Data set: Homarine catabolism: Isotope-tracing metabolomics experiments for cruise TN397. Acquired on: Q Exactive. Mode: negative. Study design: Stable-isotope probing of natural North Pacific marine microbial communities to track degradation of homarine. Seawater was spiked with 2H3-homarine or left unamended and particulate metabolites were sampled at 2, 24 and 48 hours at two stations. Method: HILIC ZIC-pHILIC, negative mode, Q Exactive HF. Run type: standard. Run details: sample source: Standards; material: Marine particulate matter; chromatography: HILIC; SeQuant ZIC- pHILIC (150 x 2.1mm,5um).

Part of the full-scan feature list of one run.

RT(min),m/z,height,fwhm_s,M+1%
13.78,164.0652,6.4e4,7,-
13.80,199.0620,6.4e4,27,-
13.80,241.0845,5.6e4,15,-
13.80,237.0894,5.1e4,8,-
13.81,156.9423,6.1e4,107,-
13.81,109.0509,5.1e4,5,-
13.83,149.0824,5.0e4,6,-
13.83,93.0197,4.3e4,12,-
13.84,133.0510,5.5e5,42,-
13.84,150.0664,5.2e5,63,-
13.84,157.0512,5.1e5,66,8
13.84,111.0553,4.9e5,8,-
13.84,124.0506,4.8e5,67,-
13.84,99.0189,3.6e5,9,-
13.84,138.0664,3.2e5,62,-
13.84,67.0289,2.7e5,55,-
13.84,111.0189,2.6e5,67,-
13.84,177.0776,2.5e5,60,-
13.84,187.0620,2.3e5,28,-
13.84,172.0622,2.2e5,35,-
13.84,108.0556,2.2e5,55,-
13.84,202.0731,2.0e5,11,-
13.84,134.0714,1.9e5,61,-
13.84,152.0457,1.8e5,36,-
13.84,135.0667,1.7e5,10,-
13.84,113.0345,1.6e5,18,-
13.84,112.9982,1.6e5,76,-
13.84,138.0300,1.5e5,9,-
13.84,166.0615,1.4e5,11,-
13.84,107.0368,1.2e5,18,-
13.84,94.0399,1.2e5,38,-
13.84,213.0890,9.7e4,11,-
13.84,151.0505,9.5e4,45,-
13.84,84.0443,8.2e4,10,-
13.84,101.0345,7.8e4,17,-
13.84,193.0727,7.7e4,13,-
13.84,172.0510,5.2e4,18,-
13.84,141.0296,4.5e4,15,-
13.84,188.0822,4.3e4,6,-
13.84,168.0407,4.2e4,6,-
13.86,97.0396,5.0e5,63,-
13.86,107.0240,4.9e5,54,-
13.86,159.0669,4.5e5,55,-
13.86,175.0619,3.4e5,65,-
13.86,121.0397,3.2e5,37,-
13.86,149.0460,3.0e5,37,-
13.86,189.0777,2.7e5,44,-
13.86,144.0558,2.5e5,39,-
13.86,116.0244,2.4e5,46,-
13.86,146.0351,1.7e5,9,-
13.86,139.0504,1.6e5,11,-
13.86,100.0393,1.4e5,57,-
13.86,135.0303,1.4e5,61,-
13.86,185.0827,1.2e5,6,-
13.86,174.0779,1.1e5,7,-
13.86,201.0778,1.1e5,18,-
13.86,178.0616,9.7e4,5,-
13.86,93.0447,8.5e4,9,-
13.86,196.0624,8.3e4,14,-
13.86,200.0574,7.1e4,41,-
13.86,243.0999,7.0e4,31,-
13.86,141.0661,6.8e4,7,-
13.86,96.0192,6.8e4,27,-
13.86,167.0568,6.3e4,39,-
13.86,153.0298,6.2e4,14,-
13.86,170.0465,6.2e4,6,-
13.86,180.0772,6.1e4,11,-
13.86,100.9981,5.7e4,9,-
13.86,115.0502,5.7e4,14,-
13.86,127.0139,5.4e4,18,-
13.86,164.0570,5.0e4,7,-
13.86,99.0553,4.9e4,15,-
13.86,203.0570,4.9e4,11,-
13.87,210.0783,9.5e4,13,-
13.87,228.0697,5.4e4,27,-
13.87,165.0408,5.1e4,9,-
13.87,211.9117,4.5e4,20,-
13.89,143.1069,1.5e5,63,-
13.89,143.0354,7.1e4,57,-
13.89,171.1383,5.0e4,19,-
13.89,114.0550,4.8e4,10,-
13.92,150.9586,5.1e4,33,-
13.92,147.0555,4.7e4,9,-
13.94,61.0360,1.4e5,9,-
13.95,237.1243,5.4e4,35,-
13.97,61.0175,3.4e5,10,-
13.97,154.9465,4.3e4,10,-
14.01,132.9834,4.9e5,82,-
14.03,61.0269,7.6e4,8,-
14.04,134.9809,1.4e5,123,-
14.04,154.0614,4.2e4,10,-
14.06,85.0396,4.3e4,9,-
14.07,94.0035,5.1e4,9,-
14.07,80.0106,4.6e4,26,-
14.09,122.0349,2.7e5,11,-
14.11,61.0269,9.2e4,27,-
14.11,61.0430,4.6e4,20,-
14.11,96.0193,4.3e4,10,-
14.12,227.0576,5.2e4,9,-
14.12,91.0389,4.5e4,59,-
